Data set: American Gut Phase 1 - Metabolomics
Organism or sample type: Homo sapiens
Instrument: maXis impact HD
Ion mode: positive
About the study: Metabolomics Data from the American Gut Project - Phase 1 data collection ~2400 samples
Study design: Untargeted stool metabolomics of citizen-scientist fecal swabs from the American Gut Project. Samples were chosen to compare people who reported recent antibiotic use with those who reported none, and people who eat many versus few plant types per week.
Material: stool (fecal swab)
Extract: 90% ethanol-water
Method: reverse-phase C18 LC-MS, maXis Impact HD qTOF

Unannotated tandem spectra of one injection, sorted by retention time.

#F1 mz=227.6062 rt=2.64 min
90.0567 7
96.9611 16
100.9933 7
102.9224 6
116.9766 8
138.0402 7
139.0534 24
142.9997 5
145.0191 34
149.0244 7
159.0398 8
160.9211 5
161.0626 17
163.0341 13
181.9511 6
182.8618 7
183.0786 51
185.0804 17
186.9565 14
187.0065 8
189.0449 19
191.0467 10
196.0838 9
205.0407 7
205.0927 100
207.0535 24
208.0845 9
209.0591 5

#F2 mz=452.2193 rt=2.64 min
393.2075 40
394.2177 9
452.2187 100

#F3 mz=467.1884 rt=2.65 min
131.0046 5
137.0521 4
194.0222 5
232.9158 5
233.0677 9
245.0651 4
268.8323 3
272.0176 3
277.0935 4
325.0885 4
350.8889 4
359.4068 6
371.2122 4
385.1016 3
406.1011 3
407.1873 36
407.4174 3
410.1902 8
428.8203 5
460.1248 4
463.6889 4
464.6990 5
465.1246 4
465.1902 100
467.1882 41

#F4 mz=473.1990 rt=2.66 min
87.0437 11
89.0591 13
103.0381 9
116.0635 6
171.8954 6
186.0803 6
217.9921 9
233.1333 9
239.0965 10
241.0814 9
245.0207 9
250.9411 9
253.0631 5
297.9204 5
304.0682 9
305.0861 6
330.9937 8
334.0764 6
337.1522 6
370.9854 8
379.7946 7
425.4666 10
431.2438 6
452.9252 6
454.2543 6
470.2156 6
470.2609 6
473.1958 100

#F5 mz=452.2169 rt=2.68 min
128.9106 10
156.0755 10
158.0959 13
185.0141 14
236.0232 16
243.0175 14
254.9724 9
291.0525 11
292.9778 9
311.7687 8
314.8720 10
320.1989 13
358.8236 7
368.0974 10
372.9903 16
380.9726 10
381.9761 8
387.8949 13
390.1872 9
391.1854 8
393.2076 75
393.7896 10
394.2122 8
402.9323 11
450.5479 16
452.2145 100

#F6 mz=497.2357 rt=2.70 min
495.2423 100
497.2376 71

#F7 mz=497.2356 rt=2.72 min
495.2404 85
497.2363 100

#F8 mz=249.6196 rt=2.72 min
89.0593 4
115.0694 4
117.0358 5
120.9389 5
138.0473 7
139.0507 5
145.0177 25
152.0618 11
161.0639 32
162.0677 4
163.0280 12
164.0330 4
174.1171 4
177.7816 4
183.0764 24
187.0289 4
189.0414 40
205.0905 30
206.0958 6
207.0567 14
215.0602 9
218.1074 10
227.1043 100
228.1075 4
231.0508 5
233.0688 25
234.0490 4
247.0824 4

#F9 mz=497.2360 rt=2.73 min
437.2364 6
495.2404 100
497.2388 30

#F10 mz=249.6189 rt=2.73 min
89.0620 9
139.0485 11
145.0191 41
161.0603 11
163.0084 11
163.0276 9
183.0785 45
184.0898 18
189.0428 100
193.0656 11
196.0862 23
205.0423 13
205.0921 26
206.0932 12
206.9743 11
207.0563 37
208.0637 9
210.9864 11
218.1051 25
227.1032 97
229.1227 7
233.0693 50
234.0632 17

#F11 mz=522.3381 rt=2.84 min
87.0443 4
89.0594 49
131.0702 3
133.0856 48
177.1117 23
221.1407 7
265.1651 7
353.2142 4
459.2770 6
503.3085 100
504.3095 21
505.3136 7
520.2764 3
520.3335 86
522.3375 5

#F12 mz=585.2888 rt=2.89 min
279.0130 1
410.9688 2
439.1646 2
451.2058 2
498.4074 2
583.2952 48
585.2883 100

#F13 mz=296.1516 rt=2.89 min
88.9530 12
89.0608 8
117.0718 10
132.0768 11
135.1183 8
148.0906 5
151.0653 19
153.0610 12
176.0709 9
183.0747 7
193.0569 6
195.1443 6
207.0539 9
211.0502 8
219.0768 6
235.0511 8
237.0563 7
244.8901 14
253.8741 7
255.0866 12
262.9196 10
267.0891 9
272.1254 10
277.9534 8
294.1448 30
296.1503 100

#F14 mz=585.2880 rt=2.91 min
525.2966 4
583.2926 100
585.2891 61

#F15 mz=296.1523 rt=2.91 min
101.0534 5
124.9698 3
126.0899 3
163.1110 3
185.9201 3
207.0986 3
210.0431 4
218.0970 5
229.0350 5
232.9269 4
242.2027 3
251.1229 4
252.0359 3
256.0844 4
263.0173 6
271.8283 4
272.1337 7
278.0946 3
283.0306 5
293.1015 3
293.1425 4
296.1541 100

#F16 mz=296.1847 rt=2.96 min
80.0546 5
89.0592 100
90.0680 5
102.0678 30
120.0816 6
124.0822 24
133.0853 70
134.0861 10
146.0985 15
155.0985 37
167.0251 3
168.1069 4
175.0841 7
176.8477 4
177.1109 25
178.1165 4
190.1290 5
221.1418 6
273.8855 6
279.2337 3
281.0517 4

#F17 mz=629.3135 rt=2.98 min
627.3214 100
629.3171 63

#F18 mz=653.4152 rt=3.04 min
87.0463 10
89.0597 100
90.0620 4
117.0907 4
131.0699 5
133.0857 65
134.0883 8
175.1005 6
177.1121 30
178.1180 3
221.1378 5
265.1623 5
309.1877 5
327.2068 5
353.2169 4
635.3842 81
636.3890 27
637.3881 7
653.4134 89

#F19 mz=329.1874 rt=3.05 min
89.0607 90
107.0609 12
119.9494 12
133.0849 66
134.0947 12
144.0779 93
166.0896 100
175.1017 17
177.1097 54
178.0724 12
178.1186 10
188.1021 14
189.0481 11
210.0757 11
210.1189 16
213.0833 10
221.1371 10
229.0913 12
232.1272 22
233.1311 12
255.1690 12
260.8876 9
265.1564 12
286.9783 9
287.0114 9
303.1426 11
309.1924 12
316.8581 10

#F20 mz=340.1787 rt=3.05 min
87.0450 1
89.0589 1
90.0612 1
108.0745 1
133.0840 3
139.0531 2
144.0768 1
148.0069 1
167.0891 1
178.1152 1
187.0009 1
188.1000 1
218.2249 2
226.9135 1
233.0709 1
259.0637 1
286.1598 1
296.9010 1
302.2113 1
310.1754 1
317.0205 1
329.6835 1
330.2038 1
331.3831 1
337.1714 1
338.1750 3
338.6772 1
340.1788 100

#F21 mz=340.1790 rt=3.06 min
99.0389 1
117.0685 2
144.0766 2
145.0469 1
147.0406 2
157.1344 1
164.9642 1
171.1168 1
190.9901 2
195.1376 1
207.0619 2
216.9284 1
252.8281 1
255.0865 2
262.8218 1
275.7338 1
278.0804 1
287.1295 2
293.0695 1
305.1661 1
313.0033 1
313.1145 1
315.1940 1
316.0120 1
318.1154 2
338.0954 2
338.1722 4
340.1797 100

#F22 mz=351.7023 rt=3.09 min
87.0416 16
89.0593 93
124.0834 7
133.0856 100
134.0863 15
144.0768 88
165.8642 8
166.0910 57
167.0921 6
177.1126 20
178.1243 8
188.0993 33
210.1250 10
211.1203 6
217.1013 11
221.1388 12
232.1321 17
251.9915 5
254.1414 12
283.8815 8
297.8344 5
311.0311 5
329.0707 6
340.6826 6
340.7164 7
340.9049 5
349.8476 7

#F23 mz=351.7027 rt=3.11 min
88.0472 5
89.0594 100
90.0614 10
118.9424 6
120.9797 6
133.0857 34
134.0522 7
144.0775 82
149.0341 5
153.0782 6
166.0921 39
167.0938 5
174.0059 4
177.1114 31
183.8724 7
188.1036 31
210.1095 11
229.1417 4
232.1298 15
249.0283 4
265.1684 10
266.9101 4
276.1605 9
277.0948 6
292.9990 6
305.0298 6
311.1511 6
320.9831 5

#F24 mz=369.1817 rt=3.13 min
89.0590 8
120.9759 9
121.1031 12
137.0254 11
160.0735 7
162.0951 8
165.0985 10
168.0522 9
177.1286 7
183.9997 9
188.1040 10
204.9929 9
214.0586 7
225.9921 9
227.1246 11
243.9343 8
309.9575 8
321.1544 8
336.6638 8
337.1743 8
340.1986 8
349.9721 15
352.1805 8
353.0512 8
356.9577 9
360.0035 9
367.1429 9
369.1766 100

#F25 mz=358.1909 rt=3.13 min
89.0617 100
103.0408 48
103.0763 23
133.0856 52
144.0752 74
146.0931 23
155.0949 37
166.0892 40
173.0817 65
218.0967 31
222.1431 29
232.1276 25
233.0654 37
248.9609 26
251.0784 24
251.9954 24
255.1531 27
261.1360 33
277.0882 33
285.0412 40
303.1338 28
314.2471 24
329.3619 25
337.1689 30
340.6660 49
340.7100 30
351.2019 51
352.2152 48

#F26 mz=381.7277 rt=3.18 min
87.0403 27
89.0595 100
103.0769 19
125.0284 13
133.0852 63
151.0964 20
164.0567 11
166.0871 27
173.0831 26
177.1108 46
188.0993 41
200.9829 14
210.1158 30
211.8400 11
217.1062 11
222.0706 12
232.1303 31
240.1126 11
262.1309 16
284.1417 14
287.1549 11
316.3682 12
316.9907 11
339.2263 12
351.8076 16
362.7232 10
373.2156 28
373.7171 23

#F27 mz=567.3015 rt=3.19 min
110.0717 3
134.0571 5
136.9265 4
156.0725 6
165.0689 3
185.1136 3
196.0135 3
205.0328 4
220.0867 5
283.1122 3
299.0770 4
304.9893 4
306.9081 3
329.1526 3
372.8681 3
401.0004 3
426.7685 3
492.0629 3
492.9901 4
504.1720 3
518.0273 3
524.4380 3
529.8698 4
545.2144 5
559.3117 3
559.8003 4
560.7780 5
567.2966 100

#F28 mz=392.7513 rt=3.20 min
80.0534 7
89.0606 100
102.0686 12
111.0702 6
117.0925 7
124.0809 7
133.0842 95
144.0798 40
155.1009 33
166.0883 26
168.1037 7
176.0968 7
177.0858 7
177.1104 42
178.1154 9
199.1270 13
210.9263 7
221.1373 32
232.1269 17
233.1442 7
243.1524 5
254.1442 8
265.1635 10
327.2137 7
340.2100 15
382.2101 6
384.2404 18
391.1958 16

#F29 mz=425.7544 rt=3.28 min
89.0610 100
102.0682 12
122.1257 18
133.0847 62
140.9996 10
144.0773 39
155.1003 19
166.0931 36
171.1432 11
177.0876 12
177.1089 10
178.0745 10
187.0278 15
199.1583 12
205.7700 11
210.0885 12
210.1155 25
232.1295 19
240.1103 11
287.1436 11
294.0606 13
374.1894 11
395.2378 21
403.2146 23
406.2564 14
406.7404 11
417.2506 18
417.7561 12

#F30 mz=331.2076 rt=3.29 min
115.9817 7
124.0882 5
128.0267 7
155.0129 4
178.9449 3
180.9523 4
210.8340 4
225.1066 4
226.9376 4
234.9968 5
237.0830 4
239.1274 3
262.9247 9
264.9405 6
275.8222 3
289.1568 5
296.9766 6
297.0759 3
329.1885 10
331.2092 100
